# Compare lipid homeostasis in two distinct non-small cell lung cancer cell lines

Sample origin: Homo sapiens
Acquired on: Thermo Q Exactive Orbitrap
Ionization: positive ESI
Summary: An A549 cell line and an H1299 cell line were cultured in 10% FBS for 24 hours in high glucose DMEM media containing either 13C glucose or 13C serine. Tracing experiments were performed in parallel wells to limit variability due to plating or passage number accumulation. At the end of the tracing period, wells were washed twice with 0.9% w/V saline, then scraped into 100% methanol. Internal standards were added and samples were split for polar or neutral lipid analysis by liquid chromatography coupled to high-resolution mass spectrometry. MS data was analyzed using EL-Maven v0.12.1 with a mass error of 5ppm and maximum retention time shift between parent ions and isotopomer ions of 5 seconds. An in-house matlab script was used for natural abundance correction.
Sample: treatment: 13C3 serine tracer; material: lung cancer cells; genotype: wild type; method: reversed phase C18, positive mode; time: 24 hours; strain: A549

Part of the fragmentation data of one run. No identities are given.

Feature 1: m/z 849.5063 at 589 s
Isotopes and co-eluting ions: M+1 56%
M/Z:
67.0543,81.0695,93.0697,115.8896,121.1426,129.0699,385.2726,408.0494,716.2866
rel. int.:
35,54,55,35,34,36,100,39,35

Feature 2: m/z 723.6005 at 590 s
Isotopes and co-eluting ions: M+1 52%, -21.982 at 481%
M/Z:
91.9983,145.8486,184.0736,358.0982,483.3313,497.4086,697.8417,723.6014
rel. int.:
9,6,10,7,6,6,7,100

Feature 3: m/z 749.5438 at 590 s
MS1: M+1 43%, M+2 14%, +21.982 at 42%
M/Z:
86.0963,91.9979,124.9995,184.0732,194.0607,232.0133,470.9938
rel. int.:
8,2,4,100,2,2,3

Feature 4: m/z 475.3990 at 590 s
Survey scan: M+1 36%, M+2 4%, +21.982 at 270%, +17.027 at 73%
M/Z:
123.0416,159.0243,171.0137,332.3671,439.9351
rel. int.:
15,12,100,12,13

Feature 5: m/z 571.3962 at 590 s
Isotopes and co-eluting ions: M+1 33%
M/Z:
53.3395,55.2780,68.1584,103.1555,126.7187,128.4734,131.4756,139.2233,272.7372,571.3962
rel. int.:
7,9,11,11,9,10,10,10,11,100

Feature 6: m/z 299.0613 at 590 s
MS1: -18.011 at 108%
M/Z:
73.0469,89.0775,91.0569,97.1012,98.9600,113.8829,122.0929,135.0028,227.0399,228.0855,267.0188,268.9971,283.0489,285.0273,287.8768,299.0610
rel. int.:
10,7,9,6,5,5,6,6,8,7,8,22,57,100,6,36

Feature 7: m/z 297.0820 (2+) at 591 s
M/Z:
73.0467,91.0572,225.0428,266.9986,281.0503,283.0298,299.0610
rel. int.:
3,3,3,4,11,21,100

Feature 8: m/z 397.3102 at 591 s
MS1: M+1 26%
M/Z:
209.0816,233.0463,248.8422,343.4160,397.3097
rel. int.:
18,16,14,18,100

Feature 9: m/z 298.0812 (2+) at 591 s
M/Z:
91.0571,267.9977,282.0507,284.0302,300.0615
rel. int.:
2,3,9,20,100

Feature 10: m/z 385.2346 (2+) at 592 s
M/Z:
55.0543,57.0336,67.0542,69.0697,79.0541,81.0698,91.0540,93.0697,95.0854,105.0697,107.0852,109.1010,117.0697,119.0854,121.1013,129.0694,131.0852,133.1008,143.0853,145.1010,147.1162,157.1009,159.1165,169.1007,173.1319,287.1241,324.3254,385.2325
rel. int.:
17,29,100,18,83,57,88,82,43,52,30,12,29,48,20,17,44,28,9,23,8,9,16,8,9,9,21,68

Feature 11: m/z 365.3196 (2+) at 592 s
M/Z:
95.0855,157.1011,159.1166,185.0418,203.0523,365.3203
rel. int.:
3,7,7,45,100,14

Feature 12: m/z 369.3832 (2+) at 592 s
M/Z:
57.0700,65.9487,67.0539,68.1244,68.1283,71.0853,81.0697,83.0854,83.3988,95.0854,97.1007,107.0859,109.1010,121.1006,123.1166,133.1011,135.1167,137.1324,147.1167,149.1317,161.1320,174.4138,175.1477,201.1620,206.2006,218.9873,324.3252,369.3827
rel. int.:
4,2,3,3,3,3,6,4,2,9,4,3,10,4,6,4,8,3,8,7,11,3,3,3,3,3,100,39

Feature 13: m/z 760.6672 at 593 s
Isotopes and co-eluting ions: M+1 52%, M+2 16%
M/Z:
60.0557,176.9740,184.0731,297.2376,356.8144,399.9985,577.4302,620.9385
rel. int.:
100,10,24,10,11,12,18,11

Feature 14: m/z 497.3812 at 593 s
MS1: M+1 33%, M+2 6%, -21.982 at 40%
M/Z:
50.9558,89.0115,91.9979,143.8531,235.2009,497.3804
rel. int.:
19,24,26,27,23,100

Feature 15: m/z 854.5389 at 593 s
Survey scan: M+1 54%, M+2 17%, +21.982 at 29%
M/Z:
86.0964,88.9591,184.0731,222.0888,269.8441,368.1926,446.4473,615.4308,783.6651
rel. int.:
8,3,100,11,3,4,4,4,4

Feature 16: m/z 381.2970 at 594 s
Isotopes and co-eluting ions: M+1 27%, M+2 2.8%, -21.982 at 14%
M/Z:
91.9913,95.8717,181.9111,214.9842,215.2695,306.8852
rel. int.:
100,46,56,69,56,50

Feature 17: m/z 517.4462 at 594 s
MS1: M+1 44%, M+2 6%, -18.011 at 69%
M/Z:
93.0747,103.1355,175.8814,191.8531,361.9630,405.8987
rel. int.:
74,83,97,95,100,92

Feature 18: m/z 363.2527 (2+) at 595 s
M/Z:
57.0701,99.1163,149.0231
rel. int.:
87,3,100

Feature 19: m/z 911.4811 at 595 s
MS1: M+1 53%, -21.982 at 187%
M/Z:
65.0636,116.0109,120.9268,124.9373,159.0595,375.0859,509.2030,510.0684,540.2286
rel. int.:
8,9,8,15,9,11,100,12,11

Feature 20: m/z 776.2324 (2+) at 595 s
M/Z:
71.3286,73.0468,74.0962,77.0876,77.5025,77.9299,91.0572,91.9974,97.7895,103.3451,121.3085,129.8733,167.0550,184.0732,223.0633,225.0428,256.6085,285.0083,294.5091,299.0616,355.0685,356.0918,359.0274,501.7065,537.8101,569.8163,693.4151,791.2969
rel. int.:
9,26,17,10,8,10,40,9,10,10,9,9,15,100,22,16,10,35,11,64,62,12,37,9,9,10,9,11

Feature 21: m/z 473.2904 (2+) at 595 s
M/Z:
53.9084,55.9288,56.4251,77.3404,79.9948,99.6360,103.3834,124.7804,143.7383,155.0185,169.0342,176.8799,184.2080,185.0295,187.0258,202.8727,215.3630,226.1563,304.4113,313.1641,473.2879
rel. int.:
18,20,26,21,22,26,25,26,31,33,60,27,25,44,37,29,26,25,28,57,100

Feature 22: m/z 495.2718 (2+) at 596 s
M/Z:
52.6262,59.4532,71.5746,85.5193,108.5608,152.4972,193.7558,222.3606,255.1013,262.3119,266.6196,269.2776,495.2741
rel. int.:
17,13,14,16,12,15,19,16,18,15,15,15,100

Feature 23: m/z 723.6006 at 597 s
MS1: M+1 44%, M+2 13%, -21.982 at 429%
M/Z:
80.9849,91.9912,98.9856,184.0735,328.2959,549.0870,723.5983
rel. int.:
4,8,5,10,5,5,100

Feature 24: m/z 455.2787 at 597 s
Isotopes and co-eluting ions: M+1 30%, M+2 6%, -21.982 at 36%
M/Z:
91.0541,105.0698,135.0289,151.0239,153.0032,153.0396,155.0185,167.0189,169.0344,171.0138,174.1313,185.0294,263.1284,293.1381,299.1500,311.1473,313.1281,313.1639,329.1586
rel. int.:
7,2,4,23,6,49,7,33,72,29,2,100,3,3,2,9,4,54,10

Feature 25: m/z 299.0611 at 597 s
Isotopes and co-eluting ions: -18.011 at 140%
M/Z:
73.0467,83.0850,91.0572,122.1413,176.9495,242.1059,267.0168,268.9971,283.0497,285.0273,299.0613
rel. int.:
12,6,13,4,5,4,5,14,32,100,24

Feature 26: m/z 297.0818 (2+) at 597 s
M/Z:
73.0467,91.0572,225.0424,266.9983,281.0502,283.0298,299.0610
rel. int.:
2,3,3,3,11,19,100

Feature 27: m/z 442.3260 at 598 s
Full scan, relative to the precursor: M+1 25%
M/Z:
104.9921,153.0033,155.0188,171.0142,172.0137,300.1505,360.3224
rel. int.:
100,2,2,10,6,3,21

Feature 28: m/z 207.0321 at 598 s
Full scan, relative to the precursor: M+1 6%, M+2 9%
M/Z:
60.0556,64.9775,91.9917,93.0284,95.0851,109.1010,110.0408,201.8993,207.0319
rel. int.:
90,45,48,51,43,54,44,47,100

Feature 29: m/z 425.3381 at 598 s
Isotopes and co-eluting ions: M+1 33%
M/Z:
86.9085,106.9214,181.0907,365.1044,425.3379
rel. int.:
4,4,5,14,100

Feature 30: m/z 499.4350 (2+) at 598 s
M/Z:
57.6210,66.0726,103.1861,103.7495,103.9401,153.0030,155.0189,171.0136,216.8517,223.1167,239.1127,278.0577,324.1122,355.4458,391.3059,393.0411,467.3845,475.3966
rel. int.:
2,3,3,3,3,22,17,100,3,8,15,4,3,3,10,4,3,9

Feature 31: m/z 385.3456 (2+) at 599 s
M/Z:
57.0699,67.0542,71.0854,79.0542,81.0697,83.0853,91.0539,93.0698,95.0853,97.1011,105.0697,107.0850,109.1011,117.0697,119.0854,121.1009,131.0855,133.1008,145.1010,147.1169,159.1161,161.1320,173.1322,199.1481,213.1638,324.3257,367.3355,385.3448
rel. int.:
17,41,21,28,50,18,31,32,48,18,38,24,30,18,22,16,22,30,26,20,54,20,21,17,30,25,100,53

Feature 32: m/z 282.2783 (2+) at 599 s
M/Z:
69.0700,83.0853,95.0853,97.1011,111.1167,267.9988,282.2775,284.0304,300.0615
rel. int.:
2,3,2,3,3,5,6,24,100

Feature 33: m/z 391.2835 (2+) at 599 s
M/Z:
57.0700,71.0855,149.0231,156.9984,167.0332
rel. int.:
9,10,100,4,4

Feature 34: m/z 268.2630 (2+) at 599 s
M/Z:
55.0544,57.0699,66.1552,69.0698,71.0853,71.6510,73.7437,81.0697,83.0852,91.9917,94.1230,95.0854,97.0647,97.1010,104.9920,111.0805,111.1173,121.1004,149.1321,174.5415,192.8833,215.5154,222.4042,233.2274,251.2365,268.2633,273.9417
rel. int.:
29,38,19,50,32,21,23,34,53,25,22,44,26,60,40,26,28,38,27,30,30,26,29,37,37,100,27

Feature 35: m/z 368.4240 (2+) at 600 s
M/Z:
55.2568,56.4281,59.1539,60.0807,60.2675,70.7761,83.1838,84.9861,89.6122,97.5625,99.5021,109.7372,120.7937,129.0463,160.1209,176.3544,368.4240
rel. int.:
1,1,1,2,1,1,1,1,1,1,1,1,1,1,2,2,100

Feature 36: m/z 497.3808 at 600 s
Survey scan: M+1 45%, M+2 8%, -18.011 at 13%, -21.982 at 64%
M/Z:
306.8367,341.2902,361.9948,489.9589,497.3777
rel. int.:
39,33,32,32,100

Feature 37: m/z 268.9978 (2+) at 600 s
M/Z:
62.9817,83.0853,104.9921,186.9956
rel. int.:
3,2,100,7

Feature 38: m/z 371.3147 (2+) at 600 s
M/Z:
55.0545,57.0700,71.0856,72.8272,73.0466,83.0489,86.4020,91.0573,101.0595,107.8959,111.0438,127.0617,129.0545,136.9243,147.0649,181.3909,268.2611,271.9584,285.0095,355.0660,356.2960,389.9594
rel. int.:
4,21,23,3,9,7,3,10,51,4,61,3,100,3,44,3,6,3,10,7,4,4

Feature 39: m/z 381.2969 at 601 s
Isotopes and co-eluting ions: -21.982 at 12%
M/Z:
62.9817,94.0187,98.9752,101.0596,381.2950
rel. int.:
17,21,19,21,100

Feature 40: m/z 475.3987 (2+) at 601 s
M/Z:
67.4499,68.2961,79.1964,125.6005,146.1769,155.0191,171.0132,229.2129,245.8239,337.9018,353.8269,393.2114,424.9480
rel. int.:
12,12,14,13,12,18,100,14,13,14,14,15,15

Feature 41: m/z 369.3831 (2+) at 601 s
M/Z:
57.0701,67.0543,69.0696,71.0854,81.0697,83.0855,85.1013,93.0701,95.0853,97.1009,106.2509,107.0852,109.1010,123.1165,135.1164,147.1168,149.1323,161.1321,175.1476,189.1648,243.2106,273.2531,286.8833,290.7959,324.3254,355.1908,357.2946,369.3829
rel. int.:
6,4,4,5,8,3,3,3,9,4,3,6,9,4,8,11,4,11,4,4,3,3,3,3,100,3,3,37

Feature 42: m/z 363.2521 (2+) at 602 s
M/Z:
57.0700,149.0230,167.0338
rel. int.:
90,100,3

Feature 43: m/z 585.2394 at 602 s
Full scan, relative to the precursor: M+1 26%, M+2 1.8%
M/Z:
57.0700,71.0855,81.0699,85.1008,95.0853,109.1011,211.2053,213.9340,304.7361,336.6790,340.0019,418.0035,483.7106
rel. int.:
92,100,30,36,57,53,56,31,32,31,43,30,33

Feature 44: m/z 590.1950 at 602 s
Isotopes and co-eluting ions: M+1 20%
M/Z:
56.9500,91.9061,91.9974,97.0428,115.0761,230.7401,274.1656,373.0806,461.4397,571.5256,590.1907
rel. int.:
51,63,78,58,57,60,70,64,68,73,100

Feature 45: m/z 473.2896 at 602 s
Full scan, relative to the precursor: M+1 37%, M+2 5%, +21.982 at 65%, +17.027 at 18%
M/Z:
144.9633,153.0401,169.0347,313.1636,441.3336,473.2864
rel. int.:
38,29,37,43,44,100

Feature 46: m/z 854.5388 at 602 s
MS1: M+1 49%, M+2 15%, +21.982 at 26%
M/Z:
86.0962,113.8930,184.0730,222.0881,273.8662,354.8542,389.4030,484.3327,575.9666
rel. int.:
8,4,100,8,4,4,5,5,5

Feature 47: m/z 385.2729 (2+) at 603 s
M/Z:
57.0335,67.0542,69.0699,71.0855,79.0540,81.0697,83.0853,91.0541,93.0697,95.0854,105.0699,107.0854,109.1009,117.0697,119.0856,121.1008,131.0853,133.1010,145.1004,147.1166,149.1325,159.1162,161.1320,173.1324,213.1634,287.1255,324.3252,367.3358
rel. int.:
16,33,17,17,39,55,16,28,42,39,37,25,20,17,27,18,23,20,39,18,16,55,24,22,17,16,58,100

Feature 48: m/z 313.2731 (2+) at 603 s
M/Z:
53.8470,55.0544,57.0336,57.0700,60.0197,62.9816,67.0545,69.0697,71.0855,77.5452,81.0697,83.0853,85.1009,95.0854,97.1006,103.3488,103.9420,107.2184,109.1010,118.2746,137.3048,144.3475,181.0838,257.2467,272.6711,299.0595,313.2730
rel. int.:
7,8,21,93,8,23,12,17,70,7,19,28,48,38,12,9,7,7,25,9,8,9,21,11,10,40,100

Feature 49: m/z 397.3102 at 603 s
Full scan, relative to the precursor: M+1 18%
M/Z:
55.0223,55.0603,61.9181,68.0761,91.0403,91.9978,92.9223,231.7888,352.3569,397.3117
rel. int.:
22,23,21,26,24,26,23,27,72,100

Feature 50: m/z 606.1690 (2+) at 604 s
M/Z:
50.8465,60.9071,61.5254,65.7665,68.0047,82.9309,103.2357,132.8931,248.4927,355.3378,356.8634,423.0928,429.5440,629.1459
rel. int.:
72,72,70,89,74,79,89,78,82,91,96,87,94,100

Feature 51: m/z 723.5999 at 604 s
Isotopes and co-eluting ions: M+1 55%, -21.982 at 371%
M/Z:
87.9655,218.7719,251.1617,697.8624,723.5995
rel. int.:
7,6,6,8,100
